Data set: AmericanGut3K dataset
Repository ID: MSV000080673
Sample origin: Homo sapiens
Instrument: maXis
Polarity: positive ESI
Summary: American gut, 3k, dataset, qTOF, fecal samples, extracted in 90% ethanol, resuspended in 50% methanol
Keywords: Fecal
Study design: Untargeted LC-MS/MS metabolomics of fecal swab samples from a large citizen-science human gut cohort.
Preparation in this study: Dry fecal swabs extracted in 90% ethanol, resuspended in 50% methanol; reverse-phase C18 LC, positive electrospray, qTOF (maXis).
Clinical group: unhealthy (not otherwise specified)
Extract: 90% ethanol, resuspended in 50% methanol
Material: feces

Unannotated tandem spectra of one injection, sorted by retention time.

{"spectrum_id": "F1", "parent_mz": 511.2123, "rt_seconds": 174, "ions": {"393.208": 46,"451.214": 184,"452.217": 35,"509.221": 1000,"511.216": 199}}

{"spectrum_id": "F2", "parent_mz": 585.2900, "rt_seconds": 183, "ions": {"525.289": 150,"526.292": 44,"583.294": 1000,"585.290": 210}}

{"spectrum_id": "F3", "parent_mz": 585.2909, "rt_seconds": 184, "ions": {"525.288": 126,"583.294": 1000,"585.295": 105}}

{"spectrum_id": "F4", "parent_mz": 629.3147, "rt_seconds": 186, "ions": {"189.105": 6,"195.109": 6,"219.027": 7,"243.018": 6,"254.147": 6,"277.101": 8,"278.126": 9,"285.132": 9,"293.076": 6,"307.184": 6,"315.156": 8,"316.153": 6,"322.139": 6,"323.141": 6,"397.121": 6,"509.168": 9,"526.166": 6,"550.241": 7,"556.294": 6,"614.179": 7,"627.319": 77,"629.314": 1000}}

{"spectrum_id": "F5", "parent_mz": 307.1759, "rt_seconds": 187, "ions": {"84.042": 79,"89.059": 658,"114.048": 84,"124.078": 88,"133.088": 252,"136.075": 483,"138.091": 585,"144.078": 374,"144.105": 131,"164.071": 1000,"166.086": 390,"177.005": 98,"177.110": 113,"182.083": 349,"183.086": 122,"193.065": 107,"205.091": 127,"213.100": 79,"248.137": 93,"278.165": 93,"291.172": 84,"305.159": 86}}

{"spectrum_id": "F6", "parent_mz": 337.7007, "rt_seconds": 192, "ions": {"89.060": 1000,"90.064": 159,"126.093": 78,"133.085": 416,"134.088": 111,"144.076": 538,"166.090": 441,"177.112": 231,"178.116": 106,"188.104": 582,"196.086": 111,"207.053": 123,"210.115": 212,"232.129": 175,"233.068": 80,"240.110": 148,"251.084": 78,"254.148": 86,"315.158": 338,"321.119": 77,"329.192": 379,"329.686": 127}}

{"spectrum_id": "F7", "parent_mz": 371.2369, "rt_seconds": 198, "ions": {"80.055": 135,"87.045": 69,"89.060": 1000,"90.063": 65,"102.068": 140,"103.038": 61,"111.072": 47,"124.080": 140,"133.086": 878,"134.091": 42,"146.096": 65,"155.100": 228,"166.090": 53,"177.112": 521,"178.116": 43,"188.104": 43,"199.125": 184,"221.139": 183,"243.152": 79,"265.165": 42,"362.224": 122,"362.724": 47}}

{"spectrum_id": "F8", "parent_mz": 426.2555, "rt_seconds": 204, "ions": {"87.046": 89,"89.060": 1000,"90.062": 72,"102.068": 73,"124.082": 95,"133.085": 597,"134.089": 77,"144.079": 206,"166.091": 349,"177.111": 300,"188.104": 234,"199.126": 79,"210.117": 234,"221.140": 87,"232.130": 178,"254.143": 139,"276.157": 103,"406.750": 151,"407.250": 89,"415.267": 90,"417.242": 449,"417.738": 210}}

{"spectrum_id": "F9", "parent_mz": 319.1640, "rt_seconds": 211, "ions": {"126.092": 111,"134.061": 179,"135.070": 146,"148.076": 1000,"164.069": 75,"166.087": 976,"176.071": 172,"177.078": 148,"190.084": 81,"194.083": 976,"195.080": 152,"201.102": 74,"257.132": 95,"258.112": 175,"259.143": 149,"273.161": 394,"292.172": 87,"301.152": 525,"302.157": 175,"304.114": 159,"317.153": 81,"319.163": 509}}

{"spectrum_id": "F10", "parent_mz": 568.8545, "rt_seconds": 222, "ions": {"87.045": 208,"89.061": 1000,"90.063": 65,"103.040": 168,"117.092": 125,"133.085": 714,"134.087": 64,"166.090": 81,"177.114": 319,"199.129": 249,"221.143": 389,"243.157": 142,"265.163": 61,"298.164": 97,"309.188": 104,"331.210": 79,"353.216": 115,"466.150": 62,"560.886": 74,"565.384": 64,"566.381": 100,"567.304": 103}}

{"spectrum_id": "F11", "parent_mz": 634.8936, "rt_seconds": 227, "ions": {"87.046": 196,"89.061": 807,"133.086": 1000,"166.088": 181,"175.098": 124,"177.110": 297,"199.133": 218,"201.091": 114,"201.113": 208,"210.116": 119,"221.143": 309,"227.135": 114,"245.100": 106,"296.203": 124,"305.126": 111,"309.196": 116,"326.104": 111,"626.377": 141,"631.346": 121,"632.381": 126,"633.375": 161,"634.892": 245}}

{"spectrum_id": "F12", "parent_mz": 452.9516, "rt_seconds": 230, "ions": {"80.057": 170,"87.042": 264,"89.060": 1000,"102.066": 231,"124.082": 205,"133.085": 858,"144.079": 120,"146.095": 222,"168.110": 113,"177.113": 547,"182.079": 127,"190.121": 132,"199.129": 210,"210.122": 151,"215.129": 118,"221.137": 125,"239.077": 111,"293.202": 186,"352.277": 109,"415.258": 137,"421.250": 125,"451.319": 134}}

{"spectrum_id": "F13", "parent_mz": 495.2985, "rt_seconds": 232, "ions": {"80.057": 36,"87.043": 38,"89.060": 127,"102.071": 35,"133.086": 78,"177.112": 130,"221.139": 55,"265.163": 33,"396.328": 574,"397.330": 176,"398.341": 51,"414.337": 1000,"415.341": 315,"416.349": 33,"495.298": 274}}

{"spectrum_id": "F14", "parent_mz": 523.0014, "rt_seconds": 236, "ions": {"89.061": 1000,"102.069": 137,"120.082": 90,"124.080": 124,"133.087": 929,"144.079": 138,"155.099": 306,"177.114": 561,"188.105": 121,"199.128": 272,"210.118": 140,"221.140": 414,"222.148": 81,"243.152": 266,"265.164": 87,"271.071": 90,"295.697": 87,"323.871": 95,"511.978": 167,"518.978": 100,"520.285": 169,"521.313": 158}}

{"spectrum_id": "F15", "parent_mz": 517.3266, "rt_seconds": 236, "ions": {"80.055": 145,"89.061": 452,"133.084": 610,"152.064": 145,"166.089": 193,"177.118": 321,"188.107": 317,"199.134": 152,"215.125": 1000,"216.134": 245,"221.139": 527,"222.142": 166,"248.092": 186,"265.167": 214,"275.134": 214,"327.188": 283,"347.211": 166,"369.137": 155,"479.285": 310,"480.290": 248,"500.289": 155,"514.323": 183}}

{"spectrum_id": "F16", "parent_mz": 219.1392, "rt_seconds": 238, "ions": {"81.069": 81,"109.064": 65,"111.004": 76,"121.099": 68,"140.110": 70,"149.059": 65,"161.067": 60,"162.065": 84,"163.077": 127,"163.128": 76,"164.081": 125,"166.986": 65,"167.043": 51,"177.052": 46,"177.094": 515,"190.089": 68,"191.106": 73,"201.127": 62,"215.113": 87,"219.138": 1000}}

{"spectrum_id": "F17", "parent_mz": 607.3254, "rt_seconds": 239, "ions": {"89.058": 111,"102.068": 140,"124.082": 164,"133.086": 240,"159.105": 101,"180.099": 229,"199.123": 92,"213.128": 83,"238.130": 84,"260.148": 77,"301.153": 249,"303.171": 101,"315.132": 195,"317.149": 753,"318.148": 108,"319.166": 255,"358.178": 101,"359.179": 80,"466.233": 152,"604.391": 81,"605.296": 77,"607.326": 1000}}

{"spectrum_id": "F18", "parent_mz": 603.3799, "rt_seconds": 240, "ions": {"89.061": 79,"121.105": 34,"125.096": 43,"131.074": 37,"133.093": 65,"177.111": 51,"215.128": 1000,"216.129": 69,"259.159": 116,"287.139": 36,"301.155": 61,"303.176": 109,"317.146": 52,"347.203": 55,"358.178": 77,"391.241": 48,"435.251": 51,"567.332": 147,"571.027": 45,"585.350": 140,"601.272": 69,"603.381": 241}}

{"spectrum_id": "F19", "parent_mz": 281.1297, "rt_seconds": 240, "ions": {"91.058": 89,"120.044": 216,"124.126": 92,"134.095": 98,"139.040": 115,"144.091": 105,"173.132": 154,"181.160": 85,"190.078": 125,"195.106": 92,"207.031": 89,"207.100": 102,"208.076": 128,"219.104": 167,"223.060": 95,"223.099": 82,"223.171": 92,"258.067": 138,"264.089": 118,"265.221": 79,"273.178": 82,"281.130": 1000}}

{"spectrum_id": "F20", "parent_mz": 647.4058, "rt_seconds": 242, "ions": {"133.084": 93,"168.109": 63,"177.112": 94,"189.118": 66,"213.146": 52,"215.129": 1000,"216.132": 179,"221.140": 90,"259.155": 136,"260.154": 60,"295.687": 66,"303.179": 121,"329.167": 48,"332.193": 52,"463.255": 61,"611.363": 126,"612.373": 83,"629.381": 89,"630.369": 63,"644.008": 72,"645.352": 46,"647.407": 336}}

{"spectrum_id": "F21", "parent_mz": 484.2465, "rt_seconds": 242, "ions": {"102.068": 185,"133.087": 172,"133.105": 126,"159.088": 175,"177.113": 135,"253.130": 120,"283.146": 185,"299.142": 335,"313.148": 194,"331.162": 400,"358.153": 305,"359.156": 1000,"360.168": 215,"376.130": 182,"381.334": 283,"429.261": 135,"441.287": 138,"465.292": 120,"467.216": 175,"481.307": 203,"482.231": 302,"482.292": 182}}

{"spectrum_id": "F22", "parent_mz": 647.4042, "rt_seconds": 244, "ions": {"89.058": 107,"133.088": 127,"174.091": 70,"209.124": 85,"215.092": 103,"215.128": 1000,"221.139": 85,"259.155": 169,"291.768": 68,"303.185": 139,"404.185": 72,"413.146": 68,"414.779": 87,"419.240": 70,"545.278": 97,"605.272": 78,"629.382": 221,"630.356": 76,"640.256": 93,"644.004": 103,"644.367": 81,"647.400": 322}}

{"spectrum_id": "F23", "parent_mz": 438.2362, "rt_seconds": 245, "ions": {"89.061": 92,"115.059": 68,"126.093": 63,"127.094": 101,"130.065": 1000,"131.080": 58,"155.098": 59,"166.087": 88,"173.096": 69,"175.100": 72,"198.092": 66,"221.154": 100,"229.149": 87,"261.154": 85,"291.172": 174,"309.179": 389,"310.173": 63,"315.147": 74,"348.167": 63,"372.012": 58,"436.232": 61,"436.700": 79}}

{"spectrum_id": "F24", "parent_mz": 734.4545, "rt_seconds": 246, "ions": {"133.086": 353,"165.075": 62,"177.111": 74,"197.113": 66,"198.114": 79,"215.128": 920,"216.131": 141,"241.142": 169,"259.153": 226,"287.155": 57,"302.164": 72,"303.176": 260,"329.194": 56,"330.174": 69,"347.207": 160,"407.289": 59,"408.728": 57,"422.292": 57,"434.198": 84,"440.244": 62,"732.350": 65,"734.449": 1000}}

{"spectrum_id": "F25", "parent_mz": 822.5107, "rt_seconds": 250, "ions": {"89.063": 226,"177.111": 126,"210.094": 113,"215.128": 1000,"216.130": 240,"241.140": 129,"259.153": 403,"285.170": 129,"303.179": 311,"320.203": 92,"347.219": 134,"387.257": 200,"391.227": 89,"392.231": 121,"407.191": 103,"416.235": 95,"466.318": 95,"627.426": 105,"644.015": 140,"817.018": 92,"818.457": 92,"822.513": 689}}

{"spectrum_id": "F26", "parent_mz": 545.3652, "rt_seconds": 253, "ions": {"133.085": 71,"147.114": 65,"175.118": 77,"177.112": 119,"199.130": 59,"200.148": 61,"210.117": 84,"225.141": 56,"251.181": 61,"266.131": 56,"281.165": 77,"298.166": 64,"299.176": 671,"300.181": 113,"308.705": 64,"317.226": 64,"423.249": 98,"446.291": 90,"467.723": 62,"478.201": 68,"542.354": 78,"545.372": 1000}}

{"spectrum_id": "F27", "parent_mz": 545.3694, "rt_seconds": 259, "ions": {"106.073": 45,"133.103": 62,"162.049": 54,"164.105": 58,"175.117": 69,"176.130": 43,"177.099": 43,"179.097": 45,"193.157": 42,"200.069": 43,"207.052": 52,"219.138": 42,"225.141": 45,"299.174": 540,"300.182": 334,"325.259": 51,"394.214": 46,"458.774": 49,"528.323": 45,"543.229": 65,"543.318": 85,"545.365": 1000}}

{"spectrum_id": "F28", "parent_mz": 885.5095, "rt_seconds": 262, "ions": {"343.164": 217,"376.197": 94,"419.245": 70,"437.185": 76,"508.243": 283,"509.249": 181,"510.252": 89,"511.278": 66,"518.321": 65,"525.965": 63,"561.316": 65,"633.333": 259,"634.328": 214,"635.338": 122,"647.764": 65,"758.407": 79,"759.399": 72,"760.437": 109,"881.473": 204,"882.473": 373,"883.500": 1000,"885.511": 553}}

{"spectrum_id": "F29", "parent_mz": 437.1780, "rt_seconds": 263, "ions": {"83.085": 75,"118.995": 93,"119.083": 110,"189.128": 88,"195.047": 75,"235.131": 324,"239.179": 108,"284.169": 88,"295.215": 172,"299.187": 139,"317.212": 88,"365.286": 110,"377.164": 275,"378.166": 93,"379.167": 81,"383.296": 134,"399.152": 99,"419.287": 108,"420.311": 79,"434.319": 90,"435.195": 81,"437.175": 1000}}

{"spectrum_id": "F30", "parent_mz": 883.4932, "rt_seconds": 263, "ions": {"343.133": 94,"343.165": 136,"376.202": 183,"377.197": 160,"378.233": 117,"449.227": 96,"502.293": 123,"508.240": 454,"509.252": 142,"516.299": 105,"633.329": 665,"634.325": 101,"635.348": 345,"638.387": 113,"642.395": 99,"758.408": 226,"759.425": 107,"760.426": 142,"761.442": 99,"880.583": 99,"881.486": 575,"883.497": 1000}}

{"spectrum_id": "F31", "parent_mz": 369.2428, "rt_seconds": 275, "ions": {"132.014": 131,"133.101": 216,"147.120": 129,"149.132": 134,"157.099": 249,"159.120": 167,"181.103": 202,"183.119": 103,"187.112": 178,"227.149": 146,"241.122": 122,"251.179": 96,"262.162": 143,"291.894": 103,"307.147": 101,"309.162": 195,"333.215": 197,"347.156": 120,"351.202": 110,"351.230": 251,"367.173": 202,"369.241": 1000}}

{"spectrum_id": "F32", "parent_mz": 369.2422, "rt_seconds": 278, "ions": {"93.075": 133,"115.054": 210,"145.099": 151,"173.127": 111,"193.992": 111,"197.126": 145,"208.120": 111,"211.148": 102,"237.169": 108,"245.155": 111,"249.157": 161,"253.162": 108,"271.114": 96,"299.179": 102,"322.168": 99,"333.223": 99,"335.243": 136,"348.785": 123,"351.232": 269,"352.238": 231,"367.180": 154,"369.239": 1000}}

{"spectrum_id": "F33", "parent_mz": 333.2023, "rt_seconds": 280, "ions": {"81.071": 81,"111.042": 81,"119.081": 67,"132.068": 81,"149.136": 103,"172.122": 72,"195.136": 119,"199.155": 105,"210.160": 76,"213.042": 57,"219.102": 62,"239.165": 105,"249.136": 76,"275.173": 69,"279.237": 95,"292.704": 103,"297.192": 67,"322.194": 93,"323.679": 60,"325.223": 67,"331.216": 112,"333.203": 1000}}

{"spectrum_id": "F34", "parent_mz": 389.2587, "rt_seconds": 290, "ions": {"97.066": 88,"109.064": 74,"121.066": 42,"123.082": 47,"145.101": 45,"183.115": 52,"197.132": 39,"199.147": 48,"209.131": 46,"213.165": 39,"245.154": 43,"311.199": 44,"323.237": 352,"324.240": 80,"333.212": 40,"351.232": 173,"352.234": 92,"369.188": 49,"369.243": 1000,"370.246": 274,"371.256": 121,"387.252": 725}}

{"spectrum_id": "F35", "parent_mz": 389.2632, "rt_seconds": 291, "ions": {"97.066": 188,"109.064": 118,"123.082": 91,"133.101": 88,"145.099": 79,"159.118": 68,"171.116": 63,"177.125": 64,"197.132": 100,"199.148": 107,"211.147": 65,"227.143": 77,"323.238": 415,"324.239": 138,"333.223": 113,"351.232": 294,"352.235": 85,"369.243": 1000,"370.246": 322,"371.256": 124,"387.252": 758,"389.262": 111}}

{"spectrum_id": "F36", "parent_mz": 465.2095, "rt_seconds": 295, "ions": {"95.089": 192,"109.102": 150,"119.089": 139,"147.116": 339,"149.093": 159,"159.119": 142,"171.115": 147,"203.140": 139,"207.892": 133,"249.101": 127,"325.203": 130,"335.234": 118,"347.179": 168,"386.230": 145,"387.215": 142,"405.184": 150,"414.292": 133,"430.300": 121,"431.222": 145,"448.328": 121,"463.240": 118,"465.210": 1000}}

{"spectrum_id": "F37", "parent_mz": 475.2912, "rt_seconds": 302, "ions": {"107.084": 19,"109.098": 30,"119.088": 19,"133.104": 36,"147.115": 23,"149.136": 35,"159.115": 24,"171.138": 39,"172.142": 29,"173.147": 25,"191.108": 25,"196.125": 19,"205.160": 18,"219.138": 24,"281.218": 18,"315.182": 28,"430.128": 21,"441.305": 24,"443.366": 17,"459.314": 20,"473.314": 33,"475.290": 1000}}

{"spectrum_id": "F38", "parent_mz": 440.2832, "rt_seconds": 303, "ions": {"92.059": 41,"125.097": 57,"143.096": 46,"147.104": 63,"151.075": 58,"157.109": 48,"161.097": 41,"171.138": 1000,"172.146": 208,"185.139": 52,"194.115": 61,"237.125": 41,"243.188": 41,"255.179": 58,"297.192": 79,"319.167": 54,"327.202": 43,"383.216": 68,"389.257": 61,"423.259": 53,"423.382": 49,"440.281": 99}}

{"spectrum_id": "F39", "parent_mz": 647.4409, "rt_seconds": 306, "ions": {"89.061": 52,"133.085": 65,"171.138": 1000,"172.142": 120,"177.113": 38,"629.414": 125,"630.412": 52,"647.438": 200}}

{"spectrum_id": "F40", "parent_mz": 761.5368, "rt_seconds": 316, "ions": {"145.101": 55,"147.116": 119,"171.116": 37,"199.149": 40,"213.163": 41,"307.245": 57,"325.253": 437,"326.257": 114,"335.238": 89,"353.246": 180,"354.249": 42,"355.266": 56,"371.204": 38,"371.258": 1000,"372.262": 299,"373.266": 136,"389.267": 746,"390.270": 245,"391.276": 34}}

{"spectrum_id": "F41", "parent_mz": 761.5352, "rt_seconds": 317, "ions": {"145.103": 30,"147.117": 94,"159.118": 31,"199.148": 31,"213.163": 42,"307.243": 53,"325.252": 376,"326.257": 113,"335.237": 35,"353.249": 137,"354.248": 48,"355.263": 57,"371.258": 1000,"372.262": 255,"373.269": 56,"389.269": 728,"390.274": 241}}

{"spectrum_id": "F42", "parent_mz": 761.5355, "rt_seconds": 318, "ions": {"147.117": 47,"197.135": 34,"199.146": 34,"211.148": 31,"213.164": 41,"307.243": 60,"325.252": 285,"326.258": 79,"353.247": 184,"354.253": 34,"355.268": 70,"356.266": 33,"371.258": 979,"372.261": 272,"373.271": 180,"374.262": 31,"389.268": 1000,"390.272": 274,"391.270": 56}}

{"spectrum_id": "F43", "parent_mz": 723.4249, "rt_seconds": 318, "ions": {"337.239": 69,"338.240": 33,"355.264": 41,"371.254": 32,"372.270": 33,"373.275": 66,"408.310": 35,"411.251": 1000,"412.256": 147,"413.263": 106,"427.219": 30}}

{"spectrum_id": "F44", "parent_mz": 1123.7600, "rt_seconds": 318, "ions": {"325.253": 149,"343.132": 229,"344.137": 49,"353.245": 62,"371.257": 572,"372.259": 179,"389.270": 559,"390.276": 136,"406.296": 977,"407.298": 211,"408.296": 54,"411.249": 1000,"412.254": 231,"427.215": 47,"718.462": 115,"723.430": 111,"731.391": 55,"732.386": 60,"733.398": 48,"757.396": 48,"794.563": 62,"799.513": 94}}

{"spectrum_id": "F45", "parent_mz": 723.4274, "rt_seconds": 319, "ions": {"337.235": 65,"355.262": 131,"356.265": 71,"372.261": 35,"373.273": 269,"374.273": 37,"390.278": 47,"395.258": 32,"408.305": 75,"411.251": 1000,"412.252": 196,"413.267": 334,"414.272": 122}}

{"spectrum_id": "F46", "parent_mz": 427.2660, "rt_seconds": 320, "ions": {"211.207": 55,"254.248": 69,"255.246": 34,"285.243": 1000,"286.246": 187,"287.254": 61,"365.211": 74,"373.271": 35,"408.253": 90}}

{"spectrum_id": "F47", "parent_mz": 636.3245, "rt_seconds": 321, "ions": {"91.053": 73,"119.085": 146,"129.071": 151,"143.085": 149,"157.100": 217,"171.118": 170,"189.126": 73,"199.147": 1000,"200.150": 185,"257.187": 142,"259.168": 409,"319.192": 131,"459.226": 82,"499.262": 115,"557.294": 122,"558.299": 113,"559.276": 341,"560.278": 286,"561.306": 79,"581.251": 76,"634.344": 74,"636.319": 217}}

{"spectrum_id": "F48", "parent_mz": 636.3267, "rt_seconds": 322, "ions": {"91.055": 99,"117.069": 73,"121.101": 65,"123.083": 68,"129.069": 172,"130.078": 66,"143.083": 128,"145.102": 67,"157.100": 115,"199.147": 1000,"200.151": 152,"257.186": 146,"259.168": 318,"319.188": 125,"321.150": 76,"377.231": 69,"499.252": 120,"557.295": 116,"559.278": 605,"560.271": 146,"579.279": 127,"636.329": 153}}

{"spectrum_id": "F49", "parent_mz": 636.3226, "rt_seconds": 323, "ions": {"119.087": 102,"129.072": 137,"131.084": 100,"157.103": 88,"171.114": 125,"199.149": 1000,"200.152": 167,"239.178": 113,"257.189": 199,"259.169": 355,"260.171": 131,"319.194": 195,"437.255": 123,"497.277": 111,"499.252": 133,"557.302": 428,"558.309": 145,"559.274": 861,"560.283": 336,"561.282": 94,"579.276": 189,"636.324": 265}}

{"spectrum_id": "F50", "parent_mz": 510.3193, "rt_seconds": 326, "ions": {"161.133": 99,"178.118": 51,"181.090": 58,"181.990": 45,"229.163": 54,"247.171": 84,"310.201": 69,"321.143": 45,"337.278": 45,"339.285": 45,"372.244": 46,"375.272": 46,"389.184": 73,"397.138": 65,"448.268": 60,"449.218": 121,"451.271": 45,"453.314": 45,"470.276": 45,"473.316": 50,"477.359": 45,"510.319": 1000}}

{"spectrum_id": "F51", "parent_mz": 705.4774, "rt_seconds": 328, "ions": {"119.088": 57,"135.119": 58,"147.118": 100,"159.118": 78,"175.152": 64,"185.133": 85,"195.140": 68,"213.163": 60,"221.153": 60,"241.195": 57,"295.222": 73,"337.253": 382,"338.258": 128,"339.266": 103,"355.262": 1000,"356.266": 247,"357.280": 719,"358.282": 244,"373.275": 867,"374.276": 195,"375.283": 93,"391.281": 102}}

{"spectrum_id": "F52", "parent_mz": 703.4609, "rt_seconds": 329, "ions": {"135.117": 59,"159.119": 44,"171.119": 41,"173.134": 44,"195.139": 42,"199.150": 38,"213.166": 91,"247.168": 76,"261.182": 40,"277.216": 56,"295.230": 69,"319.242": 44,"337.253": 333,"338.259": 90,"339.262": 47,"355.263": 1000,"356.267": 240,"357.278": 363,"358.281": 60,"373.274": 833,"374.279": 233,"391.285": 37}}

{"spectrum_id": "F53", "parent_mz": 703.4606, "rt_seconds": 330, "ions": {"159.116": 33,"161.132": 41,"173.133": 33,"187.148": 54,"195.136": 42,"213.164": 45,"227.184": 33,"241.161": 37,"241.195": 32,"247.170": 47,"295.224": 49,"313.232": 47,"319.243": 72,"337.254": 260,"338.256": 60,"355.264": 1000,"356.265": 294,"357.279": 326,"358.280": 49,"373.274": 936,"374.276": 186,"391.284": 40}}

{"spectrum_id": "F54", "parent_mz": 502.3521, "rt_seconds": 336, "ions": {"81.069": 189,"119.086": 192,"130.081": 162,"131.087": 183,"133.096": 162,"144.094": 232,"155.097": 180,"157.102": 149,"161.135": 265,"201.163": 183,"205.162": 195,"245.154": 171,"261.190": 174,"313.269": 256,"337.257": 174,"385.294": 156,"395.304": 201,"413.308": 326,"417.141": 156,"484.355": 293,"499.232": 159,"502.356": 1000}}

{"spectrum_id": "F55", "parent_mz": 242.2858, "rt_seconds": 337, "ions": {"85.102": 174,"117.057": 51,"123.116": 47,"154.939": 49,"159.121": 57,"199.085": 49,"200.117": 130,"206.164": 40,"213.203": 70,"242.285": 1000}}

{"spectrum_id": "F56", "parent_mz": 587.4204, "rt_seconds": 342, "ions": {"89.059": 36,"133.086": 49,"199.169": 1000,"200.174": 130,"569.388": 103,"570.400": 47,"584.279": 88,"585.279": 52,"587.420": 119}}

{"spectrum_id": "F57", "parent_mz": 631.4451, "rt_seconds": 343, "ions": {"89.060": 61,"133.086": 54,"177.114": 37,"199.169": 1000,"200.174": 135,"613.413": 92,"614.418": 34,"631.446": 121}}

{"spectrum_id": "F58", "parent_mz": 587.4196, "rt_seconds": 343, "ions": {"133.084": 34,"177.113": 36,"199.170": 1000,"200.174": 133,"273.184": 31,"569.391": 110,"570.393": 58,"584.280": 87,"585.280": 43,"587.422": 150}}

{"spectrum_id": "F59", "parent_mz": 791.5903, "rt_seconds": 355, "ions": {"89.062": 157,"117.093": 382,"131.070": 248,"133.087": 115,"135.118": 115,"175.136": 282,"177.110": 169,"221.147": 206,"251.182": 115,"291.224": 115,"313.273": 137,"434.229": 125,"454.291": 289,"609.344": 113,"693.481": 595,"694.458": 186,"695.490": 142,"764.410": 118,"773.563": 157,"774.569": 142,"788.489": 137,"791.587": 1000}}

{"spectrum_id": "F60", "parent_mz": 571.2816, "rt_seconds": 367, "ions": {"89.059": 234,"112.077": 191,"133.086": 90,"166.090": 62,"173.061": 71,"177.109": 94,"265.168": 71,"319.100": 115,"336.170": 109,"338.141": 96,"345.117": 139,"373.108": 133,"437.753": 76,"458.190": 119,"459.193": 64,"486.191": 1000,"487.200": 230,"488.201": 114,"515.380": 66,"520.868": 69,"569.304": 75,"571.274": 198}}

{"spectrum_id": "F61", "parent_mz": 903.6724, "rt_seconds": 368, "ions": {"95.086": 36,"203.179": 96,"205.158": 41,"207.173": 31,"209.132": 30,"253.194": 40,"367.298": 54,"395.294": 277,"396.296": 70,"409.346": 117,"411.357": 32,"413.305": 1000,"414.309": 308,"415.314": 78,"427.356": 50,"428.363": 34,"429.296": 31,"431.314": 522,"432.320": 125,"433.333": 32,"437.344": 30}}

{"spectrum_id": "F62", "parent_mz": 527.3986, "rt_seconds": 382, "ions": {"89.060": 51,"133.086": 46,"177.112": 41,"227.201": 1000,"228.204": 134,"509.369": 154,"510.373": 43,"527.399": 49}}

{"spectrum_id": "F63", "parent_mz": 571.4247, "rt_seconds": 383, "ions": {"89.060": 64,"133.085": 70,"227.201": 1000,"228.205": 166,"553.396": 137,"554.399": 49,"571.426": 106}}
